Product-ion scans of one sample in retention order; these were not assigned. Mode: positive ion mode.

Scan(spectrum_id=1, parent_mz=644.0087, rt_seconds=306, peaks=[(124.081, 5), (139.111, 5), (146.098, 8), (159.100, 7), (183.090, 9), (199.127, 6), (206.999, 6), (217.005, 6), (229.092, 6), (243.026, 5), (249.998, 5), (258.936, 5), (304.127, 7), (316.035, 6), (323.229, 4), (333.097, 6), (353.049, 6), (434.222, 5), (442.021, 5), (456.990, 5), (466.097, 8), (469.964, 5), (481.808, 8), (488.289, 7), (504.252, 5), (520.126, 7), (530.121, 6), (591.325, 7), (602.143, 4), (620.110, 5), (621.957, 5), (638.913, 7), (641.008, 11), (641.340, 5), (641.493, 5), (644.012, 100)])

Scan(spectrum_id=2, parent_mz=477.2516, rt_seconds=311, peaks=[(144.022, 5), (236.065, 5), (251.099, 5), (299.144, 4), (303.975, 5), (305.166, 4), (310.001, 5), (329.026, 4), (329.174, 4), (336.966, 4), (339.261, 5), (384.329, 4), (385.734, 5), (387.228, 4), (394.233, 5), (395.228, 29), (397.204, 5), (401.172, 4), (411.223, 6), (413.240, 24), (414.241, 19), (415.227, 4), (419.022, 6), (431.250, 18), (432.259, 7), (433.248, 5), (436.751, 4), (436.804, 4), (440.250, 4), (449.258, 100), (450.262, 40), (451.228, 5), (453.231, 4), (467.267, 41), (468.264, 14), (474.242, 4)])

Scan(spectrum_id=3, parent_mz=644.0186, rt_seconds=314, peaks=[(99.986, 43), (133.088, 38), (136.012, 57), (136.920, 47), (162.001, 49), (178.932, 42), (219.028, 38), (224.261, 66), (241.888, 45), (246.908, 42), (249.179, 45), (251.062, 49), (271.168, 51), (275.101, 38), (276.992, 45), (289.153, 57), (299.987, 38), (316.993, 47), (339.146, 40), (351.857, 53), (351.925, 38), (352.099, 64), (377.038, 43), (394.149, 60), (414.247, 43), (461.124, 38), (485.131, 53), (538.236, 70), (551.212, 38), (554.980, 40), (558.960, 45), (563.096, 38), (584.844, 42), (597.629, 38), (625.204, 53), (641.004, 100)])

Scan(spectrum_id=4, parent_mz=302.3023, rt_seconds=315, peaks=[(81.068, 6), (88.074, 7), (103.980, 7), (120.065, 8), (125.098, 8), (137.963, 7), (147.115, 6), (150.063, 10), (154.891, 6), (158.995, 8), (177.167, 6), (209.940, 9), (221.068, 6), (237.032, 13), (237.063, 8), (261.132, 6), (262.956, 7), (284.290, 14), (289.781, 10), (296.885, 5), (302.306, 100)])

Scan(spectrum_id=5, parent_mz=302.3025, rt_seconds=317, peaks=[(157.109, 100), (164.145, 88), (179.072, 59), (180.078, 53), (180.104, 65), (213.033, 68), (239.003, 65), (241.264, 71), (242.072, 82), (260.936, 59), (261.905, 100), (279.073, 77), (285.303, 94)])

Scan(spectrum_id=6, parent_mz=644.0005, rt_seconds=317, peaks=[(86.095, 5), (88.044, 5), (109.031, 12), (119.083, 5), (133.083, 7), (155.017, 7), (159.025, 6), (168.105, 9), (224.959, 5), (230.847, 8), (283.106, 5), (317.068, 6), (327.124, 8), (329.140, 7), (337.202, 6), (354.713, 5), (373.684, 7), (405.032, 8), (413.274, 5), (426.921, 5), (447.192, 8), (455.993, 7), (465.140, 8), (482.746, 5), (495.703, 6), (531.219, 6), (558.711, 5), (561.414, 7), (590.884, 5), (604.387, 6), (605.180, 7), (613.026, 7), (622.030, 6), (641.232, 5), (642.053, 10), (644.009, 100)])

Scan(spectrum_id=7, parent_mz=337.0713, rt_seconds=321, peaks=[(157.099, 56), (163.012, 47), (165.086, 56), (181.085, 75), (183.986, 92), (191.024, 64), (197.983, 100), (210.834, 44), (221.154, 89), (225.141, 47), (240.078, 81), (246.991, 64), (247.122, 64), (262.105, 56), (275.104, 61), (276.952, 61), (314.879, 72), (321.235, 47), (321.669, 56), (331.221, 61), (335.214, 50)])

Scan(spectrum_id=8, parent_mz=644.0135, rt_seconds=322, peaks=[(98.982, 5), (137.009, 6), (144.070, 6), (160.993, 6), (162.931, 6), (190.113, 7), (234.997, 6), (267.979, 7), (270.057, 6), (272.039, 8), (280.752, 9), (288.056, 6), (298.167, 7), (337.825, 5), (344.090, 6), (380.824, 9), (400.182, 6), (414.926, 11), (429.374, 7), (443.265, 6), (492.891, 7), (502.906, 7), (521.721, 5), (531.512, 5), (551.656, 11), (562.585, 6), (568.686, 6), (581.894, 6), (586.086, 7), (593.767, 6), (596.308, 6), (626.457, 8), (641.226, 5), (641.320, 7), (641.508, 5), (644.012, 100)])

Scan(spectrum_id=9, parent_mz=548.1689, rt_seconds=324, peaks=[(83.088, 14), (102.056, 10), (142.157, 16), (225.045, 24), (241.050, 12), (269.156, 10), (277.030, 11), (321.030, 10), (331.084, 11), (335.157, 9), (387.148, 69), (388.159, 34), (389.148, 32), (390.148, 13), (390.182, 12), (391.150, 14), (397.100, 13), (401.035, 11), (403.151, 10), (404.150, 15), (405.137, 23), (407.125, 9), (421.159, 11), (450.480, 12), (477.217, 10), (480.200, 9), (483.070, 11), (486.028, 10), (510.676, 10), (510.944, 10), (528.154, 30), (529.173, 12), (530.169, 17), (531.155, 10), (546.176, 61), (548.171, 100)])

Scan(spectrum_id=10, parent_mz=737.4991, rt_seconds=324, peaks=[(80.055, 6), (113.003, 5), (184.072, 23), (247.938, 4), (260.036, 5), (272.940, 6), (294.908, 6), (304.259, 5), (320.762, 7), (357.180, 7), (361.034, 5), (361.171, 4), (399.057, 9), (400.817, 5), (407.013, 6), (407.152, 7), (414.857, 5), (437.995, 6), (459.860, 5), (463.166, 6), (471.132, 4), (472.192, 5), (501.065, 4), (529.257, 5), (540.002, 4), (560.133, 6), (577.128, 5), (594.592, 6), (627.379, 5), (635.126, 5), (639.684, 7), (698.319, 6), (701.152, 9), (734.155, 5), (734.563, 6), (737.499, 100)])

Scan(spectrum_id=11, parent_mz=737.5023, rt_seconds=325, peaks=[(101.083, 3), (117.994, 3), (152.888, 3), (164.049, 3), (170.899, 3), (184.051, 3), (184.075, 16), (215.142, 3), (230.961, 3), (270.111, 3), (341.017, 4), (393.037, 3), (412.301, 3), (437.735, 3), (438.980, 3), (455.164, 3), (483.939, 5), (495.086, 3), (495.196, 3), (495.460, 2), (497.349, 3), (567.464, 3), (585.919, 3), (592.276, 5), (594.190, 4), (608.655, 5), (628.873, 4), (654.394, 3), (666.630, 3), (681.859, 5), (696.976, 6), (713.015, 3), (715.693, 4), (734.559, 3), (735.538, 3), (737.505, 100)])

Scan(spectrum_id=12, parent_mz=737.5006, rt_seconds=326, peaks=[(184.076, 7), (185.068, 2), (190.060, 3), (203.147, 2), (228.985, 3), (233.181, 3), (286.248, 2), (331.290, 3), (358.973, 2), (369.360, 3), (391.866, 2), (399.297, 2), (426.147, 2), (439.127, 3), (531.194, 4), (545.924, 3), (559.003, 2), (572.008, 2), (579.901, 3), (598.000, 3), (603.019, 3), (607.011, 3), (622.683, 2), (627.018, 4), (636.854, 2), (642.065, 2), (654.377, 3), (667.339, 3), (687.381, 3), (695.964, 3), (698.979, 3), (703.010, 4), (728.012, 4), (734.579, 3), (735.585, 4), (737.502, 100)])

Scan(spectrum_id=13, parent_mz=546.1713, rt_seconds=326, peaks=[(89.058, 9), (91.052, 8), (113.002, 12), (140.140, 13), (190.075, 8), (202.081, 8), (215.040, 8), (221.024, 11), (225.043, 11), (241.042, 12), (242.954, 11), (252.059, 11), (266.078, 10), (276.140, 9), (313.010, 9), (325.175, 9), (331.084, 18), (333.086, 18), (352.206, 9), (387.147, 68), (388.157, 43), (389.149, 36), (403.146, 21), (404.150, 17), (405.158, 31), (406.164, 9), (407.149, 18), (415.099, 11), (489.289, 10), (523.227, 9), (528.169, 27), (529.168, 13), (530.155, 22), (531.161, 16), (533.166, 9), (546.177, 100)])

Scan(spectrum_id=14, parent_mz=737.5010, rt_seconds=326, peaks=[(147.033, 4), (164.926, 4), (182.987, 5), (184.049, 4), (184.074, 15), (202.999, 4), (223.044, 5), (227.141, 4), (231.015, 4), (261.939, 5), (281.768, 4), (308.041, 5), (369.357, 4), (383.061, 4), (386.474, 4), (408.708, 5), (415.154, 4), (436.338, 5), (559.166, 4), (569.234, 4), (596.172, 5), (631.077, 5), (631.477, 5), (643.908, 4), (655.138, 4), (659.304, 5), (664.991, 7), (678.008, 4), (687.717, 7), (688.919, 4), (708.387, 5), (712.973, 5), (713.405, 6), (734.566, 7), (734.940, 4), (737.500, 100)])

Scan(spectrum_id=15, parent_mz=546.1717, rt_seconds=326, peaks=[(102.070, 9), (142.162, 20), (155.103, 10), (205.086, 14), (213.052, 11), (227.041, 14), (239.046, 10), (241.033, 10), (254.054, 16), (276.014, 13), (277.092, 10), (297.092, 10), (331.085, 15), (334.096, 13), (347.110, 25), (371.164, 10), (372.655, 10), (387.154, 94), (388.161, 29), (389.144, 40), (389.417, 13), (403.146, 25), (405.154, 21), (406.163, 15), (407.159, 19), (447.852, 9), (485.691, 9), (500.247, 9), (514.189, 10), (526.017, 10), (528.151, 28), (529.162, 15), (530.146, 15), (531.175, 11), (544.334, 10), (546.172, 100)])

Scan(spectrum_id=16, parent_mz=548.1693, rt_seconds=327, peaks=[(93.090, 9), (116.073, 7), (195.000, 7), (240.059, 10), (260.015, 21), (263.008, 10), (264.956, 7), (267.156, 7), (279.229, 7), (290.024, 7), (310.129, 7), (319.054, 11), (333.080, 10), (343.063, 7), (344.012, 7), (346.080, 16), (347.079, 10), (362.114, 7), (387.154, 52), (389.154, 31), (390.159, 28), (403.146, 28), (405.169, 9), (407.147, 10), (416.009, 7), (472.924, 10), (482.756, 7), (494.437, 9), (520.975, 8), (528.155, 22), (529.171, 15), (530.162, 10), (533.161, 9), (546.103, 9), (546.173, 75), (548.170, 100)])

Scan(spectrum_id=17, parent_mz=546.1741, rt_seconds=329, peaks=[(179.016, 6), (180.030, 9), (189.072, 7), (205.088, 11), (207.999, 6), (221.136, 7), (225.061, 7), (240.062, 7), (254.120, 8), (260.012, 9), (267.064, 9), (274.025, 7), (329.131, 7), (332.102, 9), (374.456, 7), (379.788, 8), (387.151, 30), (388.156, 43), (389.151, 14), (390.158, 17), (391.997, 7), (403.153, 9), (405.163, 7), (460.030, 7), (460.884, 7), (466.288, 9), (484.659, 8), (500.152, 8), (507.552, 8), (511.425, 7), (528.159, 21), (529.172, 8), (530.147, 8), (536.508, 8), (544.177, 7), (546.174, 100)])

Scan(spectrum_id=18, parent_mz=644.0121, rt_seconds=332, peaks=[(186.063, 8), (203.077, 6), (210.116, 11), (229.961, 9), (243.015, 6), (256.135, 6), (267.937, 5), (275.897, 6), (301.290, 5), (317.064, 10), (327.169, 8), (357.138, 9), (360.035, 8), (385.765, 7), (490.748, 8), (503.253, 8), (520.521, 10), (560.517, 6), (569.489, 8), (571.858, 8), (583.173, 6), (591.190, 6), (596.279, 9), (597.934, 8), (600.024, 6), (602.606, 8), (602.953, 7), (620.172, 6), (623.046, 7), (623.338, 6), (627.294, 6), (640.900, 7), (640.998, 6), (641.154, 6), (641.249, 8), (644.008, 100)])

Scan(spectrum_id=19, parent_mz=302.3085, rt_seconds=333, peaks=[(81.073, 9), (93.064, 8), (95.085, 7), (151.001, 7), (155.062, 8), (168.169, 9), (175.136, 5), (211.204, 7), (212.118, 8), (212.237, 6), (214.910, 8), (224.942, 6), (237.987, 9), (245.928, 8), (253.276, 8), (254.278, 6), (254.304, 8), (264.195, 8), (265.273, 10), (272.970, 7), (273.065, 6), (273.090, 10), (278.089, 7), (282.081, 6), (282.280, 100), (282.901, 7), (283.280, 43), (284.270, 10), (284.295, 40), (285.303, 7), (293.049, 11), (296.871, 8)])

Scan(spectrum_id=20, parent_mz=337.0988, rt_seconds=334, peaks=[(89.063, 74), (142.981, 65), (179.064, 77), (184.819, 55), (188.915, 65), (191.026, 87), (209.983, 100), (221.039, 90), (236.130, 52), (237.219, 65), (250.979, 84), (250.999, 94), (294.873, 58), (313.207, 61), (314.219, 94), (331.225, 81)])

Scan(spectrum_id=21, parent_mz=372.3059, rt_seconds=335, peaks=[(164.960, 36), (171.995, 38), (186.965, 38), (190.919, 49), (209.186, 52), (226.235, 56), (246.924, 40), (247.933, 62), (271.922, 38), (274.883, 36), (278.075, 51), (280.979, 46), (294.917, 40), (297.099, 40), (312.936, 38), (313.676, 40), (327.966, 41), (327.994, 43), (332.941, 36), (338.010, 41), (347.706, 41), (347.999, 67), (349.001, 100), (350.009, 89), (354.299, 62), (355.262, 54), (372.309, 36)])

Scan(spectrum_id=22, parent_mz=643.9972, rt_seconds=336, peaks=[(81.069, 41), (124.077, 57), (133.087, 48), (136.918, 46), (143.031, 41), (162.923, 45), (173.021, 100), (206.883, 63), (214.862, 41), (221.144, 59), (245.045, 43), (256.960, 48), (264.277, 88), (274.953, 41), (281.039, 39), (282.049, 57), (310.870, 46), (318.894, 43), (338.896, 48), (339.393, 43), (434.762, 59), (436.250, 43), (499.146, 50), (501.660, 55), (522.265, 73), (539.267, 55), (539.979, 46), (540.290, 48), (555.263, 48), (557.304, 61), (593.837, 50), (602.057, 54), (609.288, 41), (625.029, 41), (629.133, 41), (642.213, 77)])

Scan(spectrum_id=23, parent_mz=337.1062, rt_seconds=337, peaks=[(110.979, 7), (143.111, 9), (162.004, 6), (189.094, 7), (198.949, 5), (215.825, 5), (238.911, 7), (250.979, 6), (258.931, 8), (259.997, 9), (272.876, 6), (272.937, 7), (273.840, 6), (298.079, 7), (299.104, 7), (300.050, 9), (301.173, 5), (306.703, 9), (312.911, 6), (313.081, 5), (315.099, 5), (331.220, 11), (335.170, 6), (337.102, 100)])

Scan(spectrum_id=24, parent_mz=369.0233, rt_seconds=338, peaks=[(83.022, 38), (107.089, 65), (111.075, 37), (111.126, 57), (139.153, 43), (147.111, 38), (159.119, 50), (161.130, 35), (169.975, 50), (174.921, 35), (191.966, 65), (194.962, 47), (236.155, 48), (245.956, 40), (251.935, 38), (255.945, 48), (302.109, 57), (303.927, 50), (307.997, 65), (313.217, 35), (328.168, 45), (328.999, 68), (331.231, 53), (340.231, 38), (341.204, 42), (345.207, 73), (347.977, 43), (348.761, 45), (349.019, 100), (350.017, 42), (355.978, 42), (359.268, 72), (360.010, 47), (361.098, 40), (364.194, 35), (367.279, 33)])

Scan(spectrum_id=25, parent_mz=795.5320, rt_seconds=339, peaks=[(86.097, 7), (101.060, 7), (123.107, 8), (136.006, 7), (185.079, 7), (223.157, 7), (240.879, 7), (298.171, 10), (324.818, 7), (329.933, 7), (335.881, 8), (341.963, 7), (349.265, 7), (367.748, 10), (372.945, 9), (444.746, 8), (454.298, 7), (456.011, 10), (456.993, 7), (516.172, 8), (523.006, 7), (536.536, 10), (538.533, 9), (539.100, 8), (571.770, 11), (608.956, 7), (646.073, 9), (674.049, 7), (699.910, 8), (729.948, 10), (732.065, 7), (733.011, 8), (750.976, 10), (751.058, 11), (792.640, 8), (795.543, 100)])

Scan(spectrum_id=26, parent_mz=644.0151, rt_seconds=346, peaks=[(98.981, 5), (102.069, 6), (124.082, 6), (164.914, 6), (172.947, 6), (190.952, 11), (199.123, 6), (213.967, 12), (215.017, 5), (239.133, 6), (256.005, 5), (268.017, 8), (317.063, 20), (374.971, 5), (381.935, 7), (394.856, 6), (479.450, 6), (520.898, 7), (540.280, 8), (557.287, 12), (560.153, 5), (568.029, 6), (575.256, 6), (594.291, 7), (596.812, 5), (602.032, 7), (603.891, 5), (607.040, 5), (609.967, 9), (610.369, 7), (619.965, 5), (621.322, 5), (623.108, 7), (641.004, 8), (642.146, 8), (644.009, 100)])

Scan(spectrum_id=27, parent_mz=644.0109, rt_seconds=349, peaks=[(109.034, 9), (140.992, 8), (147.115, 7), (154.928, 9), (206.102, 7), (208.963, 7), (213.971, 13), (220.031, 13), (246.921, 7), (263.797, 10), (272.760, 8), (309.038, 8), (316.026, 7), (317.068, 11), (318.068, 14), (327.171, 7), (332.790, 8), (341.823, 9), (393.979, 8), (512.941, 8), (538.622, 7), (539.275, 8), (555.639, 11), (557.299, 6), (558.162, 7), (558.291, 8), (563.165, 10), (566.964, 8), (567.019, 7), (573.536, 8), (587.479, 8), (595.623, 10), (596.934, 8), (615.488, 9), (620.157, 8), (644.008, 100)])

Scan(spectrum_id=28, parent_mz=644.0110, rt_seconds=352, peaks=[(123.046, 8), (128.071, 6), (134.063, 6), (136.919, 7), (154.098, 6), (190.951, 6), (197.039, 6), (203.061, 9), (207.004, 12), (221.124, 7), (228.979, 9), (290.124, 6), (299.052, 6), (317.055, 9), (317.972, 6), (334.076, 7), (350.258, 6), (380.063, 7), (399.206, 6), (401.032, 9), (405.201, 7), (408.217, 6), (523.447, 11), (526.501, 10), (539.265, 21), (540.292, 9), (552.160, 8), (557.279, 15), (580.126, 6), (593.294, 6), (593.978, 8), (616.282, 6), (619.053, 7), (622.041, 7), (640.999, 6), (644.010, 100)])

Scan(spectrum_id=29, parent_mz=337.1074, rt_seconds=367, peaks=[(83.013, 76), (126.983, 49), (132.979, 51), (136.921, 59), (137.071, 49), (153.037, 62), (161.017, 43), (161.027, 81), (167.951, 43), (175.147, 73), (180.081, 100), (183.126, 62), (192.893, 49), (202.885, 65), (203.036, 59), (207.034, 68), (207.103, 54), (227.077, 46), (235.160, 43), (257.112, 84), (271.104, 49), (275.094, 70), (275.146, 86), (283.147, 97), (299.072, 43), (301.007, 76), (303.166, 95), (309.130, 81), (313.211, 46), (315.151, 51), (316.182, 68), (317.117, 57), (317.170, 62), (329.184, 76), (331.220, 62), (335.134, 68)])

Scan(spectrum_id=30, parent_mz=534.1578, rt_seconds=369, peaks=[(276.094, 6), (277.098, 5), (278.108, 4), (315.069, 4), (327.079, 3), (328.084, 5), (329.079, 8), (347.037, 4), (348.029, 21), (349.034, 18), (350.030, 15), (351.039, 4), (352.042, 5), (386.018, 4), (387.012, 8), (457.088, 9), (458.084, 11), (459.086, 3), (513.153, 50), (514.148, 72), (515.149, 23), (516.147, 9), (531.163, 49), (532.159, 100), (534.158, 13)])

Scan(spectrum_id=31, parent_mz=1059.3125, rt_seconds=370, peaks=[(327.082, 4), (346.033, 7), (348.027, 10), (349.036, 3), (383.024, 5), (454.085, 4), (455.092, 4), (456.092, 4), (457.087, 4), (510.155, 38), (511.155, 12), (512.147, 35), (513.150, 13), (514.147, 8), (515.148, 6), (528.103, 4), (528.163, 90), (529.166, 36), (530.160, 100), (531.166, 25), (532.157, 44), (533.159, 9), (534.159, 4)])

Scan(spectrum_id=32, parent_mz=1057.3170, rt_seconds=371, peaks=[(327.084, 4), (346.032, 10), (347.037, 4), (348.027, 6), (383.018, 6), (385.017, 4), (454.087, 6), (456.089, 7), (510.153, 45), (511.157, 12), (512.150, 47), (513.153, 12), (514.147, 12), (528.162, 100), (529.166, 35), (530.160, 75), (531.161, 21), (532.160, 21), (533.164, 5), (534.155, 3)])

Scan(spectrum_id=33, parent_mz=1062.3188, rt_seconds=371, peaks=[(276.100, 4), (327.082, 4), (346.033, 15), (347.028, 3), (348.029, 15), (349.038, 4), (385.012, 8), (387.009, 3), (454.088, 3), (455.083, 4), (456.083, 10), (457.091, 6), (458.084, 3), (470.107, 3), (510.152, 16), (511.153, 18), (512.150, 65), (513.152, 20), (514.148, 26), (515.151, 9), (516.145, 4), (528.163, 48), (529.165, 34), (530.159, 100), (531.161, 35), (532.158, 71), (533.160, 25), (534.160, 10), (535.170, 3)])

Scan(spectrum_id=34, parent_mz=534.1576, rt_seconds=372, peaks=[(276.094, 8), (277.098, 6), (278.107, 4), (314.070, 4), (327.081, 4), (328.084, 4), (329.080, 7), (330.081, 3), (346.031, 3), (347.034, 6), (348.029, 27), (349.033, 20), (350.032, 16), (351.041, 7), (352.043, 5), (386.017, 7), (387.011, 10), (456.086, 3), (457.089, 10), (458.085, 15), (459.088, 4), (513.153, 57), (514.148, 91), (515.149, 28), (516.147, 11), (517.149, 3), (531.164, 49), (532.158, 100), (534.157, 12)])

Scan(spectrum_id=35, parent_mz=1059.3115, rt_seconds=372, peaks=[(346.032, 14), (347.037, 4), (348.034, 8), (383.016, 5), (385.009, 3), (454.088, 6), (455.094, 3), (456.089, 8), (458.085, 3), (510.152, 41), (511.156, 12), (512.151, 47), (513.153, 15), (514.147, 19), (515.149, 7), (528.162, 88), (529.167, 32), (530.161, 100), (531.161, 29), (532.156, 32), (533.163, 7)])

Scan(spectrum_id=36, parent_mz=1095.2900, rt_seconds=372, peaks=[(333.114, 3), (346.028, 10), (347.042, 7), (348.029, 4), (351.051, 3), (362.049, 3), (381.000, 3), (383.019, 4), (385.013, 3), (454.092, 7), (456.094, 5), (470.107, 3), (510.153, 46), (511.158, 10), (512.152, 39), (513.156, 10), (514.151, 12), (516.149, 3), (528.102, 4), (528.162, 77), (529.093, 4), (529.166, 28), (530.079, 5), (530.161, 100), (531.164, 29), (532.156, 26), (533.160, 8), (534.143, 7), (564.439, 3)])

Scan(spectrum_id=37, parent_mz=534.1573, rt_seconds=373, peaks=[(276.094, 9), (277.097, 6), (278.108, 5), (292.109, 3), (313.062, 3), (314.069, 4), (315.075, 4), (327.081, 5), (328.083, 4), (329.080, 9), (330.081, 3), (347.034, 7), (348.029, 29), (349.033, 21), (350.032, 18), (351.042, 7), (352.043, 5), (386.017, 6), (387.011, 10), (457.090, 11), (458.085, 18), (459.088, 3), (472.101, 3), (513.153, 61), (514.148, 97), (515.150, 29), (516.147, 11), (517.149, 3), (531.164, 50), (532.158, 100), (534.156, 13)])

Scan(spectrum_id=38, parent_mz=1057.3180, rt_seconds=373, peaks=[(327.078, 3), (346.030, 12), (347.038, 3), (348.036, 5), (383.014, 3), (454.086, 6), (456.089, 6), (510.152, 45), (511.155, 12), (512.151, 44), (513.155, 12), (514.150, 11), (515.142, 3), (528.163, 100), (529.165, 35), (530.160, 94), (531.161, 27), (532.159, 25), (533.157, 6)])

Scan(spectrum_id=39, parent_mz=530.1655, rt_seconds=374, peaks=[(276.094, 13), (277.100, 5), (278.109, 6), (291.105, 4), (310.055, 4), (311.062, 3), (312.069, 6), (313.076, 5), (327.082, 15), (328.083, 4), (329.080, 5), (340.089, 5), (346.032, 39), (347.036, 12), (348.032, 28), (349.036, 8), (350.040, 8), (383.015, 8), (385.013, 8), (454.090, 13), (455.091, 4), (456.087, 12), (457.089, 3), (458.084, 4), (468.106, 3), (510.153, 77), (511.156, 25), (512.150, 73), (513.153, 24), (514.148, 23), (515.151, 5), (528.163, 100), (530.161, 96)])

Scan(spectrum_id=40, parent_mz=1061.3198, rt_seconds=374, peaks=[(346.033, 6), (348.034, 6), (350.045, 4), (383.011, 3), (385.011, 6), (454.090, 4), (456.088, 7), (510.153, 25), (511.154, 8), (512.151, 42), (513.155, 12), (514.149, 14), (515.151, 3), (528.162, 55), (529.166, 24), (530.161, 100), (531.164, 33), (532.159, 39), (533.162, 10), (534.155, 4)])

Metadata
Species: Homo sapiens
Mass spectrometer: impact
Clinical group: healthy
Method: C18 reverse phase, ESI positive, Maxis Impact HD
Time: day 12
Material: feces
Extract: ethanol-water (9:1)
Study: Malawi Legume Study
